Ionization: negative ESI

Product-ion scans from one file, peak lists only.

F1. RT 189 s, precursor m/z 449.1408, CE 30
287.0541: 100
151.0008: 85
135.0423: 41
107.0111: 7

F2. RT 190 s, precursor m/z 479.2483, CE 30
96.8623: 100
72.1649: 72
72.1692: 33

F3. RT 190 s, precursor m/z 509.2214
479.2490: 100
509.2220: 22
480.2512: 17
481.2554: 3

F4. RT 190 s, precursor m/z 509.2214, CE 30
463.2177: 100

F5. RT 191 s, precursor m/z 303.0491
303.0492: 100

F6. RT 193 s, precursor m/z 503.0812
503.0812: 100

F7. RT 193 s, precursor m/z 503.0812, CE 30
503.0802: 100

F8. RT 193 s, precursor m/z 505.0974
505.0982: 100
503.0819: 18

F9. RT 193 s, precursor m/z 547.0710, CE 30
96.8583: 100
72.3069: 65

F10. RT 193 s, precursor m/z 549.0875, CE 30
96.8609: 100
72.2991: 47

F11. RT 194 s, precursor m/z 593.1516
593.1524: 100
593.2491: 1

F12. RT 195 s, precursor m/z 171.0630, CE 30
127.0734: 100
171.0629: 14
104.9928: 9
96.8602: 6
98.9541: 5

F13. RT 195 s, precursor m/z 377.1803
377.1804: 100

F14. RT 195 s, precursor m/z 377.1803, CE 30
96.8619: 100
72.4220: 93

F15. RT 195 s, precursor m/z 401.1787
401.1787: 100

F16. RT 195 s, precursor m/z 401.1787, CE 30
401.1754: 100

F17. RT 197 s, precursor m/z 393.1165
393.1164: 100

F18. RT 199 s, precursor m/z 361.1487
361.1488: 100

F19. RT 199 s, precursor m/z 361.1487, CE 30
96.8629: 100
199.0953: 74
72.2803: 59
72.2844: 56

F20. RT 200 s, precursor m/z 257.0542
257.0542: 100

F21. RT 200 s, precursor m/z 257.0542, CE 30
161.0214: 100
179.0315: 59
96.8630: 57
191.0537: 50
210.9485: 36
96.8563: 34

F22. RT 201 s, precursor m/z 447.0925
447.0931: 100
393.1166: 5
394.1195: 1

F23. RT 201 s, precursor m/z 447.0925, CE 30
447.0902: 100

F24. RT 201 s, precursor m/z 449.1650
449.1648: 100

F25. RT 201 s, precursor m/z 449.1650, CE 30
449.1637: 100
155.1046: 86
249.0603: 26
199.0953: 23
286.0379: 17

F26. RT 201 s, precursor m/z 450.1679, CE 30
450.1688: 100
96.8592: 74
156.1082: 47
155.1046: 44

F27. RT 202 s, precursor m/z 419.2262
419.2266: 100

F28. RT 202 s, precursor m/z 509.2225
509.2231: 100

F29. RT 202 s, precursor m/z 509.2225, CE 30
463.2173: 100
96.8610: 65

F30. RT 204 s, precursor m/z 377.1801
377.1803: 100
279.1216: 17
371.1331: 12
280.1248: 3
372.1354: 2
373.1399: 1
373.1852: 1

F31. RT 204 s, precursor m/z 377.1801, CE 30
96.8575: 100
72.4165: 94

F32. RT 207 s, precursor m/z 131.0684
131.0685: 100

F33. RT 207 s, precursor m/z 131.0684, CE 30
85.0633: 100
131.0684: 31

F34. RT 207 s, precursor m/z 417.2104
417.2108: 100
415.1959: 7

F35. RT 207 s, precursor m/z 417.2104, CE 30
72.3432: 100
96.8569: 97
96.8635: 68

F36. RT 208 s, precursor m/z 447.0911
447.0912: 100

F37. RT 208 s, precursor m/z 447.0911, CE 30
300.0253: 100
447.0911: 90

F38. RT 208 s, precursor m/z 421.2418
421.2422: 100

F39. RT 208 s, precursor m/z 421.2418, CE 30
96.8608: 100
72.4137: 57

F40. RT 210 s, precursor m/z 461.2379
461.2381: 100
241.1422: 11
242.1461: 1
